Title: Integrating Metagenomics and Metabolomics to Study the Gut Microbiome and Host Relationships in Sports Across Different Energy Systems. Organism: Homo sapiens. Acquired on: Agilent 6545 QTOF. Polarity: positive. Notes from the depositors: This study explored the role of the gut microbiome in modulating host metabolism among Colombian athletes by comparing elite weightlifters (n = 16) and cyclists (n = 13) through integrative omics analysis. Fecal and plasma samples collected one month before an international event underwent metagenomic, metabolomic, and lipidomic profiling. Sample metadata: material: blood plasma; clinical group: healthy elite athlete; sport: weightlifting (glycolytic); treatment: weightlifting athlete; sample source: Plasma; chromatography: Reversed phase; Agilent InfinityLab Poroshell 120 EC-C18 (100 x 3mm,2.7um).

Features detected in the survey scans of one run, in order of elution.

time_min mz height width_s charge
9.44 119.087 1.6e3 10 -
9.45 1079.314 7.3e3 10 -
9.45 1023.180 5.3e3 8 -
9.45 1023.417 5.2e3 7 1
9.45 1023.123 5.0e3 5 -
9.45 1087.626 3.5e3 9 1
9.45 1016.064 3.2e3 9 1
9.45 966.449 2.9e3 6 -
9.45 966.562 2.8e3 9 -
9.45 1090.688 2.2e3 9 -
9.45 959.567 1.9e3 6 -
9.45 702.341 1.6e3 6 -
9.45 1090.631 1.6e3 9 -
9.45 87.924 1.6e3 9 -
9.45 1088.937 1.4e3 10 -
9.45 1090.926 1.4e3 7 -
9.45 1015.406 1.4e3 4 -
9.45 1086.308 1.3e3 6 2
9.45 966.279 1.3e3 8 3
9.45 1026.411 1.2e3 8 -
9.47 1079.374 8.3e3 9 1
9.47 1087.067 8.1e3 9 -
9.47 1079.251 8.0e3 9 -
9.47 1079.001 6.2e3 8 2
9.47 1087.004 6.0e3 8 2
9.47 1015.767 5.5e3 7 -
9.47 1086.941 5.4e3 7 2
9.47 1023.539 5.3e3 3 -
9.47 1078.936 5.3e3 7 2
9.47 1023.473 4.5e3 7 1
9.47 1079.561 4.3e3 7 1
9.47 1015.942 4.3e3 11 1
9.47 1015.591 3.4e3 9 -
9.47 1016.007 3.4e3 6 1
9.47 966.677 2.6e3 8 -
9.47 959.508 2.5e3 9 -
9.47 966.506 2.2e3 7 -
9.47 959.391 2.0e3 8 -
9.47 1079.748 2.0e3 5 1
9.47 959.609 1.9e3 16 -
9.47 1016.180 1.8e3 7 -
9.47 1089.500 1.7e3 6 -
9.47 908.901 1.7e3 5 -
9.47 966.393 1.6e3 10 3
9.47 433.331 1.4e3 9 -
9.47 1078.803 1.3e3 8 -
9.47 1024.654 1.3e3 10 -
9.47 1080.490 1.3e3 9 -
9.47 966.826 1.3e3 4 -
9.47 1081.693 1.3e3 4 -
9.47 915.799 1.1e3 6 -
9.49 1079.061 6.7e3 9 1
9.49 1015.882 5.1e3 8 -
9.49 1015.823 5.1e3 8 -
9.49 1015.649 4.7e3 9 -
9.49 1015.706 4.6e3 9 -
9.49 1079.622 3.9e3 7 1
9.49 1023.589 3.4e3 4 -
9.49 1015.997 3.1e3 12 1
9.49 1071.185 2.9e3 10 -
9.49 959.337 2.3e3 5 -
9.49 1023.710 2.0e3 8 -
9.49 1071.374 1.9e3 10 -
9.49 1088.564 1.9e3 6 -
9.49 1071.312 1.9e3 12 -
9.49 1080.810 1.9e3 10 -
9.49 959.674 1.7e3 5 -
9.49 1087.758 1.6e3 9 -
9.49 1016.119 1.6e3 10 -
9.49 1082.624 1.5e3 9 -
9.49 277.253 1.5e3 18 -
9.49 1072.936 1.3e3 9 -
9.49 1008.286 1.2e3 11 -
9.50 959.547 2.2e3 7 -
9.50 1071.558 1.8e3 9 -
9.50 915.684 1.1e3 8 -
9.52 1079.687 2.1e3 13 1
9.52 1070.994 1.8e3 10 -
9.52 1090.499 1.6e3 12 -
9.52 1080.504 1.5e3 13 -
9.52 1072.819 1.3e3 7 -
9.52 1073.056 1.2e3 12 -
9.52 1071.492 1.2e3 10 -
9.52 485.357 1.1e3 5 -
9.54 286.144 5.7e3 5 -
9.54 214.253 2.9e3 5 -
9.54 235.133 2.7e3 4 -
9.54 1008.177 2.1e3 7 -
9.54 1073.005 1.7e3 10 -
9.54 1072.951 1.4e3 8 -
9.55 1071.054 1.9e3 8 -
9.57 1071.244 1.4e3 7 -
9.57 1087.739 1.4e3 7 -
9.57 1009.648 1.2e3 8 -
9.57 84.937 1.1e3 19 -
9.59 316.285 3.9e3 4 -
9.59 1078.821 1.6e3 6 -
9.60 1023.187 1.7e3 9 -
9.60 1071.355 1.5e3 8 -
9.62 1087.010 1.8e3 12 -
9.64 105.034 4.4e3 5 -
9.64 272.259 2.4e3 5 -
9.65 77.039 2.5e3 8 -
9.65 75.974 1.1e3 25 -
9.67 270.279 1.5e3 5 -
9.67 158.154 1.5e3 12 -
9.68 368.281 2.0e3 7 -
9.68 583.254 1.3e3 8 -
9.70 370.295 2.2e3 4 -
9.70 1071.056 1.2e3 6 -
9.70 1079.494 1.2e3 18 -
9.72 112.099 1.2e3 14 -
9.72 1087.694 1.1e3 10 -
9.73 1087.528 1.7e3 9 -
9.73 1071.172 1.5e3 5 -
9.75 228.269 4.9e3 5 1
9.75 70.942 2.0e3 21 -
9.80 394.296 3.3e3 3 -
9.80 623.344 2.7e3 5 -
9.80 1087.256 1.7e3 10 -
9.83 198.186 1.6e3 4 -
9.83 102.947 1.2e3 9 -
9.85 585.271 2.6e3 4 -
9.85 353.266 1.1e3 26 -
9.87 266.013 5.9e3 3 -
9.87 232.034 4.0e3 3 -
9.87 233.042 3.1e3 3 -
9.87 268.011 2.9e3 3 -
9.87 235.133 2.0e3 5 -
9.87 328.030 1.6e3 3 -
9.88 107.049 3.2e3 32 -
9.88 326.034 2.9e3 7 -
9.88 316.371 1.1e3 8 -
9.90 1079.300 1.5e3 7 -
9.90 258.280 1.1e3 4 -
9.92 492.309 1.5e3 3 -
9.93 371.328 7.6e3 5 -
9.93 268.264 7.5e3 5 1
9.93 394.297 2.6e3 5 -
9.95 184.073 4.7e3 5 -
9.95 133.065 4.4e3 4 -
9.95 147.065 3.9e3 4 -
9.95 103.054 3.9e3 5 -
9.95 316.355 3.8e3 12 -
9.95 77.039 3.2e3 9 -
9.95 111.044 2.9e3 5 -
9.95 91.054 2.9e3 4 -
9.95 369.350 1.4e3 6 -
9.95 118.098 1.4e3 15 -
9.95 99.044 1.2e3 6 -
9.95 115.054 1.1e3 14 -
9.97 105.070 5.5e3 5 -
9.97 129.055 5.0e3 4 -
9.97 104.062 4.6e3 4 -
9.97 295.118 3.2e3 4 -
9.97 263.128 3.0e3 4 -
9.97 446.255 2.9e3 5 -
9.97 117.070 2.8e3 5 -
9.97 397.200 2.4e3 5 -
9.97 460.269 1.7e3 4 -
9.98 116.972 1.3e3 7 -
9.98 159.117 1.3e3 4 -
10.00 149.060 4.6e3 7 -
10.00 273.110 4.0e3 4 -
10.00 195.066 1.8e3 5 -
10.00 1087.313 1.5e3 11 -
10.00 137.096 1.3e3 3 -
10.00 1087.125 1.3e3 21 -
10.00 1079.143 1.1e3 16 -
10.01 80.940 1.2e3 7 -
10.03 122.054 1.2e3 46 -
10.05 167.071 4.6e3 4 -
10.05 121.029 4.1e3 4 -
10.05 243.139 2.4e3 6 -
10.05 438.298 2.0e3 4 1
10.05 317.358 2.0e3 7 -
10.05 227.201 1.5e3 5 -
10.05 95.049 1.4e3 9 -
10.05 1079.001 1.3e3 12 -
10.06 106.086 8.0e3 4 -
10.06 310.235 3.9e3 4 -
10.06 201.128 1.9e3 6 -
10.06 72.946 1.7e3 76 -
10.10 362.246 3.4e3 7 -
10.10 129.069 1.4e3 14 -
10.10 247.242 1.2e3 5 -
10.10 272.296 1.2e3 7 -
10.11 344.281 4.5e3 4 1
10.11 106.942 1.5e3 17 -
10.11 282.279 1.3e3 6 -
10.13 1079.377 1.8e3 5 -
10.16 271.336 1.2e3 7 -
10.18 518.325 7.9e3 4 1
10.18 370.296 6.3e3 4 -
10.18 300.326 1.7e3 5 -
10.18 544.339 1.5e3 12 1
10.18 117.935 1.4e3 12 -
10.18 1087.195 1.3e3 14 -
10.20 299.139 7.8e3 4 1
10.20 585.270 6.1e3 4 -
